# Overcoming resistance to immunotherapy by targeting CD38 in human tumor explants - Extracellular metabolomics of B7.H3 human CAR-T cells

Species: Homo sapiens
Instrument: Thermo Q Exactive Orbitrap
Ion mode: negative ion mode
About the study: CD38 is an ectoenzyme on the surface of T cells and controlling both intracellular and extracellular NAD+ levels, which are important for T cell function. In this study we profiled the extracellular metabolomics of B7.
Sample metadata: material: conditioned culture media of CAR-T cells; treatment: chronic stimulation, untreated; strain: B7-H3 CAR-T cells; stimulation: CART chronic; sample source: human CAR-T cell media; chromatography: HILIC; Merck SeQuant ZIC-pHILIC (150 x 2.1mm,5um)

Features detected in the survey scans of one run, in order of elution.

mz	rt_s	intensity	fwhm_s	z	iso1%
482.294	112	6.9e5	14	1	30
329.169	112	6.3e5	14	-	-
279.629	112	5.3e5	9	-	-
285.043	112	4.5e5	9	-	-
241.180	112	4.3e5	9	-	-
311.222	112	3.9e5	14	-	-
274.047	112	3.2e5	8	-	-
375.217	112	3.2e5	13	-	-
223.170	112	3.0e5	9	-	-
245.048	112	2.9e5	7	-	-
188.096	112	2.5e5	8	-	-
294.652	112	2.2e5	10	-	-
265.180	112	2.1e5	12	-	-
584.356	112	2.0e5	12	-	-
257.048	113	1.7e6	8	-	-
377.233	113	8.3e5	9	1	29
353.049	113	6.4e5	10	1	22
241.054	113	5.9e5	9	-	-
285.206	113	4.1e5	9	-	-
393.228	113	3.2e5	8	-	-
261.149	113	3.0e5	8	-	-
253.144	113	2.8e5	8	-	-
185.154	114	1.5e6	9	1	18
329.233	114	1.0e6	16	-	-
290.996	114	8.3e5	11	-	-
243.196	114	6.1e5	7	-	-
379.249	114	5.1e5	8	-	-
313.238	114	4.4e5	12	-	-
175.088	114	4.3e5	6	-	-
255.630	114	3.6e5	9	-	-
80.965	114	3.2e5	115	-	-
328.161	114	2.6e5	10	-	-
255.159	114	2.4e5	7	-	-
271.028	114	2.1e5	7	-	-
432.311	114	2.0e5	8	-	-
86.025	114	2.0e5	42	-	-
183.139	115	2.9e5	8	-	-
287.222	115	2.7e5	6	-	-
213.022	116	2.1e6	7	-	-
231.033	116	1.9e6	9	-	-
